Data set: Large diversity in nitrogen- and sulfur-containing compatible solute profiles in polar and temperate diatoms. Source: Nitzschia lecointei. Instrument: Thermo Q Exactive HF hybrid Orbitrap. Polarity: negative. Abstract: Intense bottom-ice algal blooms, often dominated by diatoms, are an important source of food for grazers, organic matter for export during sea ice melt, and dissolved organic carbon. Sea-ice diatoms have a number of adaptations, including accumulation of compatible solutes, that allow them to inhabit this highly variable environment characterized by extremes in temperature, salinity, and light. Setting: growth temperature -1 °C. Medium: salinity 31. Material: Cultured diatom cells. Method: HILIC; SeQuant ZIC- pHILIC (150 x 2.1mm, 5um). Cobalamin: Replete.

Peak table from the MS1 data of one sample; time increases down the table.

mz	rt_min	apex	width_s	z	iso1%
117.045	19.41	9.4e4	11	-	-
123.901	19.44	1.1e5	8	-	-
157.012	19.44	1.0e5	12	-	-
162.959	19.45	1.4e5	11	-	-
198.955	19.45	1.0e5	8	-	-
61.027	19.47	3.0e5	31	-	-
214.080	19.50	2.4e5	44	-	-
188.954	19.50	1.5e5	10	-	-
280.905	19.50	1.3e5	8	-	-
200.057	19.52	1.1e5	8	-	-
99.008	19.53	8.3e4	10	-	-
67.029	19.55	2.2e5	13	-	-
227.423	19.55	2.1e5	24	-	-
89.023	19.55	1.4e5	17	-	-
128.034	19.56	1.3e5	23	-	-
136.939	19.58	1.9e5	123	-	-
102.055	19.58	1.0e5	8	-	-
90.009	19.60	4.8e5	9	-	-
147.067	19.60	4.4e5	26	-	-
93.008	19.60	3.6e5	11	-	-
177.078	19.60	3.2e5	13	-	-
216.089	19.60	2.7e5	6	-	-
201.078	19.60	2.3e5	10	-	-
165.077	19.60	1.5e5	10	-	-
108.039	19.60	1.5e5	14	-	-
178.061	19.60	1.2e5	6	-	-
151.050	19.60	1.0e5	8	-	-
171.012	19.63	1.4e5	22	-	-
162.959	19.63	1.3e5	8	-	-
88.003	19.63	1.3e5	43	-	-
61.115	19.64	4.6e5	11	-	-
176.932	19.64	1.4e5	59	-	-
61.017	19.68	6.1e5	12	-	-
249.970	19.68	1.5e5	34	-	-
76.003	19.68	1.3e5	8	-	-
133.051	19.69	4.7e5	6	-	-
96.968	19.69	1.7e5	62	-	-
198.956	19.69	8.1e4	8	-	-
75.993	19.71	2.5e5	88	-	-
172.062	19.71	2.1e5	7	-	-
110.043	19.71	1.2e5	4	-	-
61.004	19.72	2.7e5	19	-	-
94.992	19.72	1.5e5	32	-	-
95.979	19.72	9.4e4	9	-	-
60.957	19.74	3.2e5	92	-	-
227.427	19.74	1.4e5	8	-	-
166.054	19.74	1.2e5	25	-	-
228.070	19.74	1.1e5	13	-	-
91.021	19.74	8.5e4	8	-	-
280.906	19.75	1.3e5	20	-	-
112.984	19.75	1.0e5	8	-	-
60.979	19.77	2.9e5	29	-	-
222.915	19.77	1.5e5	13	-	-
84.008	19.77	1.1e5	8	-	-
61.998	19.79	2.2e5	15	-	-
61.010	19.82	1.8e5	14	-	-
115.075	19.85	1.4e5	18	-	-
60.974	19.87	1.7e5	10	-	-
115.039	19.87	1.5e5	18	-	-
114.055	19.87	1.1e5	21	-	-
135.944	19.88	1.8e5	23	-	-
141.000	19.91	1.6e5	60	-	-
122.966	19.91	1.1e5	14	-	-
61.115	19.94	5.2e5	4	-	-
107.043	19.94	4.5e5	21	-	-
108.019	19.94	4.0e5	20	-	-
61.017	19.94	4.0e5	14	-	-
76.003	19.94	2.1e5	5	-	-
110.043	19.94	1.8e5	26	-	-
272.924	19.94	1.3e5	20	-	-
80.011	19.94	1.1e5	8	-	-
283.638	19.94	7.6e4	9	-	-
90.009	19.96	6.7e5	5	-	-
93.008	19.96	3.7e5	5	-	-
133.040	19.96	2.2e5	19	-	-
76.987	19.96	2.0e5	20	-	-
89.013	19.96	2.0e5	20	-	-
174.067	19.96	1.9e5	12	-	-
72.992	19.96	1.6e5	15	-	-
112.998	19.96	1.3e5	19	-	-
143.107	19.99	1.2e5	10	-	-
135.055	20.04	1.7e5	16	-	-
139.050	20.05	2.6e5	5	-	-
144.056	20.05	2.5e5	16	-	-
98.035	20.05	1.9e5	19	-	-
191.057	20.05	1.8e5	11	-	-
100.039	20.05	1.8e5	16	-	-
150.030	20.05	1.6e5	20	-	-
96.056	20.05	1.5e5	18	-	-
152.046	20.07	2.7e5	22	-	-
164.082	20.07	1.1e5	12	-	-
161.082	20.08	1.5e5	14	-	-
222.915	20.08	1.3e5	13	-	-
146.024	20.08	7.3e4	5	-	-
131.035	20.12	7.0e5	14	-	-
201.078	20.12	1.7e5	17	-	-
165.077	20.12	1.5e5	31	-	-
158.046	20.12	1.3e5	8	-	-
184.062	20.13	2.1e5	17	-	-
123.019	20.13	1.8e5	20	-	-
100.003	20.13	1.5e5	19	-	-
110.024	20.13	1.4e5	39	-	-
171.011	20.13	1.4e5	11	-	-
272.924	20.15	1.0e5	8	-	-
67.029	20.18	2.7e5	12	-	-
166.061	20.18	2.5e5	35	-	-
108.056	20.18	1.8e5	47	-	-
204.089	20.18	1.7e5	8	-	-
112.998	20.18	1.6e5	14	-	-
84.008	20.18	1.4e5	26	-	-
108.039	20.18	1.3e5	18	-	-
135.944	20.21	1.6e5	25	-	-
102.055	20.23	9.6e4	9	-	-
125.035	20.24	4.9e5	28	-	-
198.078	20.24	2.8e5	5	-	-
72.008	20.24	1.8e5	97	-	-
61.009	20.24	1.7e5	11	-	-
61.115	20.26	5.0e5	26	-	-
190.974	20.26	2.2e5	10	-	-
60.979	20.27	2.4e5	8	-	-
114.935	20.29	1.2e5	7	-	-
91.021	20.31	1.3e5	5	-	-
171.011	20.32	1.4e5	32	-	-
88.003	20.34	1.1e5	9	-	-
121.028	20.35	1.5e5	56	-	-
214.080	20.37	2.1e5	42	-	-
63.999	20.37	1.5e5	10	-	-
117.019	20.37	1.4e5	28	-	-
60.974	20.38	1.9e5	21	-	-
283.264	20.40	1.9e5	70	-	-
61.010	20.40	1.7e5	10	-	-
133.059	20.40	1.7e5	25	-	-
169.051	20.40	1.4e5	7	-	-
69.008	20.42	2.6e5	10	-	-
108.056	20.42	1.6e5	6	-	-
61.115	20.43	5.5e5	10	-	-
157.051	20.43	5.3e5	7	-	-
172.062	20.43	2.7e5	8	-	-
114.055	20.43	1.1e5	18	-	-
112.039	20.43	1.1e5	7	-	-
130.040	20.45	6.5e5	7	-	-
121.040	20.45	6.2e5	6	-	-
124.051	20.45	5.9e5	8	-	-
133.051	20.45	5.0e5	7	-	-
90.009	20.45	4.9e5	8	-	-
186.078	20.45	4.1e5	7	-	-
161.046	20.45	3.8e5	6	-	-
189.078	20.45	3.7e5	22	-	-
187.062	20.45	3.7e5	7	-	-
116.024	20.45	3.7e5	8	-	-
119.024	20.45	3.6e5	7	-	-
93.008	20.45	3.5e5	8	-	-
133.040	20.45	3.3e5	9	-	-
177.077	20.45	2.7e5	13	-	-
144.056	20.45	2.6e5	9	-	-
89.013	20.45	2.5e5	10	-	-
94.029	20.45	2.5e5	26	-	-
216.089	20.45	2.4e5	16	-	-
198.078	20.45	2.3e5	11	-	-
191.057	20.45	2.3e5	10	-	-
120.019	20.45	2.2e5	28	-	-
201.078	20.45	2.2e5	32	-	-
191.093	20.45	2.0e5	6	-	-
135.055	20.45	1.9e5	21	-	-
179.057	20.45	1.9e5	18	-	-
134.071	20.45	1.7e5	15	-	-
203.093	20.45	1.6e5	14	-	-
200.094	20.45	1.5e5	9	-	-
84.019	20.45	1.5e5	10	-	-
147.030	20.45	1.3e5	18	-	-
149.035	20.45	1.2e5	9	-	-
122.024	20.45	7.9e4	7	-	-
205.073	20.46	1.7e5	22	-	-
165.019	20.46	1.5e5	22	-	-
166.054	20.46	1.4e5	38	-	-
204.089	20.49	1.0e5	10	-	-
87.008	20.51	3.1e5	69	-	-
61.017	20.53	5.5e5	13	-	-
164.082	20.53	1.4e5	13	-	-
222.915	20.53	1.3e5	21	-	-
185.082	20.53	1.3e5	23	-	-
143.107	20.53	1.1e5	21	-	-
213.087	20.53	1.1e5	12	-	-
61.005	20.54	2.9e5	9	-	-
178.061	20.54	1.5e5	30	-	-
176.046	20.54	1.4e5	11	-	-
176.932	20.54	1.4e5	40	-	-
122.967	20.54	1.2e5	11	-	-
108.039	20.56	1.4e5	21	-	-
135.019	20.56	1.0e5	11	-	-
147.067	20.57	3.5e5	6	-	-
188.954	20.57	1.9e5	8	-	-
188.057	20.57	1.9e5	11	-	-
119.060	20.57	1.2e5	6	-	-
173.104	20.59	1.7e5	30	-	-
161.082	20.59	1.1e5	6	-	-
272.924	20.62	1.5e5	75	-	-
89.023	20.62	1.3e5	44	-	-
61.115	20.65	5.1e5	30	-	-
146.054	20.65	1.4e5	9	-	-
